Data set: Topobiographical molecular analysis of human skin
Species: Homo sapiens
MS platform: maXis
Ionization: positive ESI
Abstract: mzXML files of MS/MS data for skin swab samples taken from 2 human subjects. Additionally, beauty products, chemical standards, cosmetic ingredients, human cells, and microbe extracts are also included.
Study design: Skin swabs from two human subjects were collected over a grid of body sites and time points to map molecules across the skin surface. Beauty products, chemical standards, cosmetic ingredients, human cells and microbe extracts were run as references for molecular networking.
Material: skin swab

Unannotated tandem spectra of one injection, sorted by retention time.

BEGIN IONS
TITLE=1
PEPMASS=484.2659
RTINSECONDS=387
95.084 10
105.028 31
113.059 15
123.039 9
123.114 10
133.090 10
145.118 9
149.056 9
165.133 11
171.111 9
173.064 9
177.090 100
178.097 10
184.127 10
216.148 11
217.090 11
221.125 10
233.197 11
243.144 10
249.145 10
271.171 10
273.178 10
283.065 9
306.253 9
309.207 9
330.216 10
342.308 10
345.225 20
349.162 20
362.670 10
377.683 10
382.186 9
385.292 12
467.273 14
469.328 10
481.274 14
END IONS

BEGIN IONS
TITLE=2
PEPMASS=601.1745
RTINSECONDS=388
105.030 23
121.102 9
149.058 11
153.127 9
163.072 29
164.079 14
165.079 10
170.088 9
177.105 23
208.828 9
221.141 13
232.130 10
251.042 11
252.164 9
261.106 18
289.141 9
291.076 16
298.125 10
299.252 9
300.257 9
301.141 13
305.214 9
337.109 13
337.196 10
342.763 16
349.118 19
365.132 100
366.138 18
422.356 9
434.173 9
440.280 9
479.252 9
489.152 9
505.294 9
589.383 9
594.404 15
END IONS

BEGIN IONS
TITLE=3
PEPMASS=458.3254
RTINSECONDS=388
91.053 8
107.051 7
119.084 7
121.067 8
125.054 8
127.144 8
133.084 12
135.079 7
147.116 8
165.088 8
168.105 9
177.109 8
183.122 7
189.018 7
201.113 18
209.117 8
219.116 8
227.125 8
247.202 10
263.796 8
271.151 10
271.180 8
273.231 7
310.107 8
315.180 100
316.180 25
335.284 8
369.349 8
371.163 8
372.669 10
377.158 8
398.348 8
441.322 79
442.321 22
447.817 8
450.032 9
END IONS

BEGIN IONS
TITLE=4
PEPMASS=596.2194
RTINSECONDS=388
105.031 59
106.035 6
107.081 7
123.044 7
123.119 6
133.082 6
147.103 6
149.020 10
149.059 93
150.061 8
155.102 8
161.067 8
163.074 100
164.076 18
193.083 41
221.115 10
249.136 6
273.165 6
276.137 6
279.158 7
279.234 6
295.221 6
297.244 9
321.228 9
321.255 10
341.099 47
342.102 19
363.106 7
369.130 15
399.144 20
399.324 7
401.141 6
407.298 6
565.870 6
593.367 9
593.441 7
END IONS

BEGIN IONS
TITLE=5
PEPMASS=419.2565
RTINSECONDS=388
98.115 10
98.981 11
105.032 29
106.034 23
112.087 10
116.051 10
127.038 9
135.000 11
149.025 21
161.094 9
163.074 100
164.076 16
165.161 11
172.114 11
174.104 10
177.113 12
183.082 8
185.078 9
221.116 9
223.087 9
232.130 11
239.152 11
262.909 9
271.144 11
272.157 9
277.175 8
296.168 9
302.096 9
304.194 9
326.708 9
339.163 13
372.236 10
377.158 12
401.211 11
416.246 9
417.188 12
END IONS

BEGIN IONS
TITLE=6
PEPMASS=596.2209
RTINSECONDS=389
105.032 37
106.035 9
107.041 3
133.084 2
149.022 4
149.058 49
150.061 8
151.066 2
163.074 100
163.210 3
164.077 12
165.085 3
177.104 2
193.084 23
194.089 6
205.078 2
221.116 21
222.119 3
232.133 3
266.993 2
320.158 3
321.112 2
323.247 4
338.697 3
341.100 43
342.101 7
343.107 3
343.680 3
365.151 3
369.127 6
390.726 2
399.137 8
413.154 3
417.346 2
567.342 3
579.216 3
END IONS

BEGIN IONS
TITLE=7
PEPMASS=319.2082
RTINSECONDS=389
120.078 59
139.007 46
139.111 59
153.004 54
166.157 46
173.117 46
177.092 46
177.158 51
178.096 32
179.103 63
206.133 59
211.203 46
214.127 54
233.030 59
235.062 63
261.113 78
264.236 54
265.203 73
265.248 49
273.194 56
280.129 49
285.235 71
299.126 100
301.133 49
303.251 54
305.266 46
317.191 41
END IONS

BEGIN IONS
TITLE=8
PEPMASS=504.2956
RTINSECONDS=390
133.086 12
143.106 3
163.072 3
177.111 8
191.180 3
199.070 3
199.126 3
205.110 3
211.202 3
221.136 4
239.144 11
243.148 3
263.125 3
264.155 3
291.232 3
309.191 3
319.291 3
343.013 3
353.700 3
359.210 5
363.308 3
397.241 3
406.248 5
407.335 100
408.337 31
409.336 8
418.305 3
424.361 30
425.365 10
429.265 3
430.894 3
442.406 3
459.176 3
485.349 7
486.348 6
502.370 4
END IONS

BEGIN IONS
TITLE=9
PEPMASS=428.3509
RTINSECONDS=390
85.030 41
105.071 43
106.070 64
117.075 45
125.096 46
131.003 39
137.097 43
144.100 43
153.159 39
160.144 41
169.102 46
171.119 54
199.118 39
212.110 52
217.193 38
221.232 43
225.158 39
288.101 46
299.231 39
309.257 46
311.288 59
322.728 38
324.328 45
327.266 39
342.215 46
355.220 41
367.323 48
369.299 95
372.301 39
391.272 52
393.253 39
403.163 39
411.299 43
411.356 100
426.222 41
426.365 46
END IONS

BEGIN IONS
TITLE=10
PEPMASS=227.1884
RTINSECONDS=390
91.051 7
95.085 16
97.064 28
97.100 12
105.032 10
107.035 7
107.084 19
109.100 36
111.079 19
111.114 17
115.075 13
121.100 27
122.106 9
123.115 19
125.094 18
125.131 12
126.097 16
135.115 67
139.110 25
143.107 7
146.064 8
149.060 13
149.133 43
151.110 8
153.124 32
157.118 11
163.144 11
167.180 13
191.147 8
191.177 100
192.179 26
193.195 8
209.187 47
210.191 25
225.085 13
225.106 12
END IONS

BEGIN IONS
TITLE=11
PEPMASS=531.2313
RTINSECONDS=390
120.015 22
131.013 30
142.935 100
149.062 24
151.031 22
163.073 22
177.084 22
177.111 28
209.055 24
225.084 24
227.084 23
227.123 44
233.073 22
234.937 22
239.155 23
259.115 22
283.169 29
286.187 22
301.105 24
303.179 26
313.720 23
315.211 28
319.219 40
328.252 22
334.091 22
358.265 25
377.233 22
385.204 24
411.306 35
415.196 23
421.185 25
427.302 66
452.387 33
493.815 24
511.358 29
529.363 92
END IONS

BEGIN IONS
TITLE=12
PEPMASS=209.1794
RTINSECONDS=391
95.081 8
97.062 8
105.030 7
107.086 10
109.099 22
111.079 23
112.083 10
113.093 9
115.053 7
121.098 23
123.116 9
124.118 7
125.090 9
125.135 9
135.112 22
136.119 7
147.118 13
149.057 13
149.129 22
153.119 8
170.059 9
179.005 9
183.976 7
191.177 100
191.836 5
192.180 30
197.097 8
END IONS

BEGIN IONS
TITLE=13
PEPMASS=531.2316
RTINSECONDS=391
101.057 42
105.065 38
133.083 65
142.934 58
165.090 34
177.089 97
205.019 37
221.137 71
244.128 35
255.057 37
257.247 35
258.246 34
265.146 52
266.150 57
283.159 45
284.161 58
301.165 100
302.165 40
306.713 35
325.111 37
337.094 52
339.257 37
378.716 35
391.165 51
403.160 38
405.226 37
413.255 51
419.709 38
427.298 43
451.362 77
452.378 65
468.158 35
477.356 37
491.340 83
492.346 58
529.351 94
END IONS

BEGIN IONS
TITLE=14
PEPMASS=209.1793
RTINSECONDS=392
94.071 5
95.084 5
96.090 4
97.063 11
105.033 11
107.083 11
108.090 5
109.101 17
111.078 17
111.114 18
113.094 5
121.099 29
122.102 6
123.112 12
125.094 5
127.071 5
127.108 4
135.116 46
136.122 7
139.109 5
149.056 9
149.092 8
149.131 27
153.125 5
163.078 6
163.141 8
167.140 9
170.155 6
171.033 5
172.111 5
175.144 5
176.125 5
185.113 5
189.053 6
191.178 100
192.181 16
END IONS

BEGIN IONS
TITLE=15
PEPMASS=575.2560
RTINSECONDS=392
105.031 32
142.938 62
149.058 30
163.073 52
164.075 30
177.110 23
207.168 20
209.187 33
221.119 30
235.141 20
239.085 46
243.120 37
265.100 41
265.145 37
275.198 22
283.112 26
283.156 36
287.154 28
301.163 57
321.110 36
337.102 61
365.135 23
383.272 34
394.320 20
455.330 100
471.326 45
491.340 54
492.301 29
492.342 38
494.297 25
495.325 37
496.421 41
535.358 28
572.460 23
573.258 23
573.401 40
END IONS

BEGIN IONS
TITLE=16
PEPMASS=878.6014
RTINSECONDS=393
91.054 51
121.089 59
131.084 64
161.114 74
214.110 54
222.040 77
227.135 69
263.173 72
271.089 59
289.169 59
331.230 54
337.122 54
352.090 59
353.229 59
364.217 64
383.159 54
397.216 62
408.105 64
421.124 62
439.325 56
459.244 56
471.152 62
473.337 67
553.309 54
561.341 74
561.396 62
564.075 64
575.283 100
644.308 54
655.235 56
658.827 54
670.293 56
793.847 62
812.435 59
861.606 82
876.600 59
END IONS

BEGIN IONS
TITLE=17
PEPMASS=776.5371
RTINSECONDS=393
117.093 16
125.096 16
133.082 28
145.104 18
149.051 18
161.015 18
177.113 33
244.983 17
257.249 16
265.166 35
278.222 16
301.274 16
323.182 17
351.207 17
354.205 16
355.276 16
361.199 16
369.342 16
377.258 16
410.260 16
454.998 18
476.223 16
485.295 26
508.915 20
514.348 16
546.313 20
550.044 16
562.390 16
576.304 20
610.193 16
709.315 22
759.541 100
760.531 38
761.549 21
773.567 26
774.565 34
END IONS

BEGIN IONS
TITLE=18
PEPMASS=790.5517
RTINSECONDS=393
108.931 24
131.068 23
133.085 48
177.110 40
178.117 24
231.077 22
251.154 27
271.261 29
283.081 23
293.209 23
318.208 23
331.218 23
337.096 22
337.176 24
347.202 22
361.187 22
362.962 22
381.264 27
405.242 22
411.191 27
415.275 24
475.295 25
475.347 22
476.306 23
480.241 22
552.771 26
580.363 22
590.933 29
623.317 22
700.532 23
746.072 23
773.560 100
774.571 40
785.199 23
787.870 23
788.620 24
END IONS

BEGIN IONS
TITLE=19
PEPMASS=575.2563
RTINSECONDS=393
105.032 42
130.077 31
133.085 56
142.934 32
145.013 34
177.113 32
199.123 34
221.143 34
229.156 32
236.170 39
243.149 65
245.148 38
247.203 35
260.160 38
261.106 59
302.020 34
309.124 35
315.109 35
315.303 37
319.222 39
321.240 49
333.191 35
337.101 100
363.253 34
365.130 48
366.142 56
411.256 32
411.328 38
455.334 39
495.334 82
514.352 37
572.371 48
572.469 59
573.329 56
573.389 56
573.448 32
END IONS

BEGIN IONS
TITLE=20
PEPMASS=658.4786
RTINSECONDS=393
95.086 26
99.957 22
103.053 20
105.032 22
108.082 26
133.082 30
139.115 23
163.073 19
164.072 21
178.117 20
180.156 20
194.957 19
209.150 22
227.128 20
269.226 19
271.266 26
283.168 38
295.231 19
309.204 19
310.191 35
313.051 19
315.271 19
316.289 26
363.271 22
365.134 84
365.238 19
381.244 24
382.252 22
459.265 31
482.381 53
545.438 21
639.407 28
640.446 25
641.479 100
642.482 43
656.391 22
END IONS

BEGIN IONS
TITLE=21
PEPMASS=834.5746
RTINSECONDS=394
114.136 100
122.110 68
131.084 61
133.083 58
184.079 71
199.019 68
221.140 71
233.063 71
266.159 61
291.156 61
306.215 87
333.162 65
337.238 71
357.208 77
365.128 87
370.240 65
371.172 48
383.205 77
401.262 65
427.148 61
428.273 68
433.303 71
481.191 77
486.338 65
509.409 65
511.345 61
517.305 68
519.252 61
542.364 61
587.387 65
623.307 65
724.235 71
725.964 61
763.260 68
817.593 87
818.578 100
END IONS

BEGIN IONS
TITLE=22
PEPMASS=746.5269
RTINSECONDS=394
133.085 38
140.019 14
161.114 13
177.113 23
178.107 13
181.190 13
221.136 13
265.156 35
267.204 15
271.257 21
279.218 13
283.165 14
309.190 24
310.194 14
341.865 16
353.214 23
380.342 14
381.259 21
389.248 16
408.241 13
428.154 13
445.136 13
453.235 13
483.378 17
537.296 13
547.589 17
548.748 14
585.375 25
616.781 14
626.786 15
646.373 13
657.276 13
727.384 14
729.439 15
729.533 100
730.537 37
END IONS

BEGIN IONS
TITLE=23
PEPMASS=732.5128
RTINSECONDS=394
96.085 20
97.060 21
133.081 35
139.883 19
153.019 19
161.114 18
161.139 19
177.113 35
214.145 22
227.233 19
257.237 33
259.045 19
292.967 19
295.228 19
302.279 20
309.189 28
327.089 19
337.092 32
345.207 19
365.137 40
366.139 31
389.251 23
397.255 33
397.297 19
441.275 30
462.966 19
518.744 20
622.711 22
627.458 24
704.980 19
715.521 100
716.519 72
717.554 22
729.455 19
729.532 33
730.546 69
END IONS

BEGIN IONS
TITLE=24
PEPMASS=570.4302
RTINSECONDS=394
100.987 8
133.060 8
133.084 13
150.899 7
177.110 17
183.205 8
199.112 9
222.133 8
223.152 13
249.113 9
258.201 7
271.263 8
273.138 8
283.174 10
284.139 8
287.194 8
295.190 8
309.172 8
309.195 12
310.194 8
315.283 12
316.304 9
321.226 9
327.202 11
330.185 9
365.128 9
371.222 35
415.248 8
480.807 11
481.295 8
509.409 10
547.324 8
553.430 100
554.434 18
555.440 11
568.443 9
END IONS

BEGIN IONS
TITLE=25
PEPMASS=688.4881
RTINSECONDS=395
105.031 18
106.033 10
107.084 12
117.087 11
133.086 21
145.104 11
174.990 12
201.109 18
221.136 14
228.139 14
243.153 11
257.249 17
259.906 12
271.258 16
285.176 12
311.207 12
315.288 14
328.198 17
337.078 12
338.109 10
353.206 15
371.263 10
402.214 11
415.293 12
427.093 12
504.302 15
529.934 12
630.325 11
633.343 11
660.456 11
671.491 100
672.504 24
673.494 14
681.970 22
685.501 19
686.508 11
END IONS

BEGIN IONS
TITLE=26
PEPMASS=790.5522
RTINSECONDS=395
111.112 36
117.069 40
133.084 79
150.009 41
153.053 55
165.090 36
177.108 55
183.210 34
189.048 34
218.193 34
255.159 34
265.147 34
271.983 40
273.184 40
296.052 36
298.678 40
317.219 53
337.095 69
358.212 34
359.248 34
409.113 36
427.220 38
435.213 41
439.325 40
445.329 40
471.333 41
494.337 34
498.385 43
509.359 40
517.355 34
552.350 36
628.140 40
638.633 40
761.371 38
774.577 100
788.305 38
END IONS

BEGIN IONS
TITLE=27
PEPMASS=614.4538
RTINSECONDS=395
123.043 23
127.146 41
133.083 83
142.938 43
147.115 23
149.053 25
155.096 27
177.088 61
221.137 64
227.233 25
233.074 22
251.083 26
253.089 25
259.093 23
261.171 25
264.142 23
266.175 22
273.166 43
277.093 26
281.168 25
284.066 23
309.204 24
327.309 24
337.104 40
378.206 23
397.237 25
397.336 25
415.255 31
465.374 24
494.231 25
507.199 24
517.370 57
518.363 35
582.865 42
597.456 100
612.459 25
END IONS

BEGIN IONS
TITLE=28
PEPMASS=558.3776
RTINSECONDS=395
105.032 41
124.078 23
133.086 43
135.044 24
163.074 40
174.081 31
177.110 25
178.099 22
181.088 25
207.105 23
261.103 94
262.108 33
265.164 22
273.171 22
290.217 22
305.162 22
321.131 23
321.757 25
329.171 22
329.200 36
333.188 31
337.267 40
364.364 26
365.130 48
387.287 24
399.270 42
459.286 25
499.749 28
507.366 70
547.873 24
549.887 100
550.392 86
551.390 23
552.362 33
556.389 59
556.443 37
END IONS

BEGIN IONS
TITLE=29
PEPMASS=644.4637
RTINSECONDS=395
105.031 10
118.093 8
133.085 17
149.059 9
174.097 7
177.108 31
193.126 8
199.100 7
213.224 10
239.157 9
257.249 24
265.163 18
283.169 13
309.189 18
315.121 10
315.294 7
345.299 7
353.211 8
365.136 32
366.137 19
409.286 9
441.265 8
445.368 12
446.375 10
459.279 31
463.382 9
561.387 15
562.398 7
613.394 9
627.467 100
628.472 42
629.473 9
630.488 9
641.488 9
642.360 10
642.487 11
END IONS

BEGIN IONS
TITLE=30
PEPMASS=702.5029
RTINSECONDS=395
105.029 28
109.099 11
117.092 13
163.074 39
177.113 18
178.112 11
178.997 12
183.216 10
217.087 10
219.129 12
221.139 26
225.104 10
235.117 12
245.144 11
246.070 12
249.082 11
292.886 13
327.255 11
337.098 17
338.111 15
343.155 40
365.136 96
365.253 12
368.944 11
397.244 14
502.606 13
503.305 21
504.313 18
682.339 10
685.510 100
685.606 10
686.396 14
686.517 45
687.517 12
699.468 12
700.416 10
END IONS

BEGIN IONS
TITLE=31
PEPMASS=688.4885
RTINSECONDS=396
97.095 15
117.088 28
119.080 14
125.130 21
131.088 17
133.084 21
159.116 15
169.197 15
177.113 30
191.054 15
197.044 15
221.137 25
237.075 14
271.259 14
272.265 15
295.693 15
301.271 23
308.222 15
320.222 15
320.759 17
337.108 20
353.221 21
364.273 16
365.141 25
454.319 17
484.358 15
503.316 24
505.257 17
567.313 16
591.339 16
605.426 16
670.439 15
671.494 100
672.495 27
685.505 19
686.523 16
END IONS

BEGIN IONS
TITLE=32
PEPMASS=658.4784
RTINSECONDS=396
105.028 14
106.047 10
131.070 8
133.084 19
157.106 8
177.111 12
193.035 8
208.185 8
217.111 7
221.139 23
227.238 8
229.192 8
248.182 9
265.166 13
278.096 8
283.176 7
315.292 19
316.289 7
321.110 13
339.118 8
365.135 24
367.197 8
405.322 7
408.149 8
415.257 9
459.276 16
517.423 9
533.343 8
543.386 9
561.396 100
562.398 28
563.395 13
598.461 11
641.482 57
642.483 27
643.483 8
END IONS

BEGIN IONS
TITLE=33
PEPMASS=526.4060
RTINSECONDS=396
110.046 16
119.086 12
124.084 14
127.146 17
128.114 13
133.085 30
149.058 12
153.127 13
160.101 12
177.115 20
177.166 13
205.010 18
221.138 30
227.127 18
230.871 12
240.118 12
243.153 13
265.166 13
271.262 27
279.201 13
283.167 12
299.224 14
321.100 16
327.200 45
337.282 15
349.238 14
384.736 12
416.250 12
425.226 12
428.761 14
474.364 12
505.222 12
508.355 20
509.401 100
510.407 55
511.413 20
END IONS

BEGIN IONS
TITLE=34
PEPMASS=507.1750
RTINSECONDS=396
105.032 100
106.037 24
113.131 35
115.042 24
119.080 42
133.084 62
143.102 26
161.096 23
163.072 30
175.147 24
177.108 46
184.208 24
199.124 41
221.135 89
227.242 23
232.126 22
235.141 25
239.136 22
243.153 26
285.216 24
295.112 29
299.248 25
315.193 23
321.108 23
362.215 49
376.205 27
385.161 33
397.241 23
406.256 25
406.752 25
415.253 35
446.148 24
450.226 27
459.129 23
491.324 41
505.288 34
END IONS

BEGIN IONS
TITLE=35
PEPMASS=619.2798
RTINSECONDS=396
91.054 27
125.130 24
131.068 23
133.081 25
142.937 28
160.947 24
177.090 35
181.972 24
185.156 25
194.122 26
221.069 23
221.143 23
227.200 23
232.199 25
280.155 25
283.132 27
301.172 45
321.106 83
322.108 31
337.102 30
365.135 35
377.200 29
382.283 25
397.238 25
410.764 33
427.155 25
451.142 29
451.358 29
499.282 28
499.355 60
500.362 27
539.411 51
599.467 29
615.484 57
616.485 100
617.286 34
END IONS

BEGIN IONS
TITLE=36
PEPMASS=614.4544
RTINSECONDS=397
113.089 6
129.020 6
133.037 12
134.039 6
141.117 7
151.060 7
173.092 11
177.045 11
213.154 7
221.057 10
229.002 7
253.053 6
265.066 9
266.071 9
269.157 8
271.170 10
289.123 6
297.138 6
309.077 16
315.176 10
323.074 6
336.985 8
339.129 6
375.124 9
387.064 7
397.100 7
399.224 6
399.934 6
403.192 7
415.104 24
416.102 8
533.157 9
597.242 100
598.244 47
599.248 6
600.250 8
END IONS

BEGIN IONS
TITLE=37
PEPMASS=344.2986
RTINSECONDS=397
98.025 6
101.047 5
104.995 59
106.016 5
106.048 100
107.052 12
109.056 4
133.052 5
145.985 5
153.038 5
153.073 5
163.016 81
164.017 23
167.039 4
177.029 5
190.967 5
213.075 5
227.060 5
237.139 5
238.140 4
252.102 7
255.145 5
261.075 4
271.051 5
283.051 5
283.162 24
284.161 4
292.170 4
308.075 6
317.011 5
326.187 6
327.192 4
342.146 8
END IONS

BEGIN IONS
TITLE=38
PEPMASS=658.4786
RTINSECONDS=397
89.030 3
104.994 4
109.061 4
113.091 3
133.036 8
159.057 3
163.015 7
177.047 7
188.973 3
211.072 4
221.057 4
232.985 4
243.030 3
271.165 5
283.108 3
309.017 5
321.073 3
336.979 5
344.203 3
353.095 4
365.000 6
366.166 6
367.006 3
441.112 4
451.167 4
459.117 9
543.194 6
561.197 100
562.201 24
563.198 7
577.160 8
579.147 3
641.251 17
642.255 6
643.263 4
656.206 3
END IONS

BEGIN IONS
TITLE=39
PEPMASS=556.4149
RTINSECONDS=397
104.995 6
107.049 3
111.002 8
112.051 4
133.037 17
169.134 4
177.047 26
183.143 5
201.039 7
213.144 4
221.056 5
252.011 4
252.071 3
257.156 17
258.162 4
265.073 8
273.069 5
283.071 4
301.166 15
309.075 5
315.177 4
341.101 4
371.093 20
371.153 3
372.097 5
394.115 4
448.073 5
495.213 8
512.076 5
539.148 6
539.223 100
540.225 46
541.225 10
543.134 5
550.200 5
553.228 5
END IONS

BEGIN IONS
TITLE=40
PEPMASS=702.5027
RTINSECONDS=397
111.000 4
113.015 4
133.036 6
161.062 5
163.015 19
164.019 4
181.881 4
183.144 4
221.061 4
229.062 4
237.089 4
238.121 4
265.068 5
315.176 11
336.980 6
337.071 4
343.029 12
344.018 6
353.104 4
359.188 4
365.007 12
371.096 5
381.126 6
383.723 4
404.190 5
491.871 4
503.107 4
587.195 5
602.253 8
605.206 100
606.210 37
607.211 15
657.308 4
685.264 31
686.264 9
699.189 4
END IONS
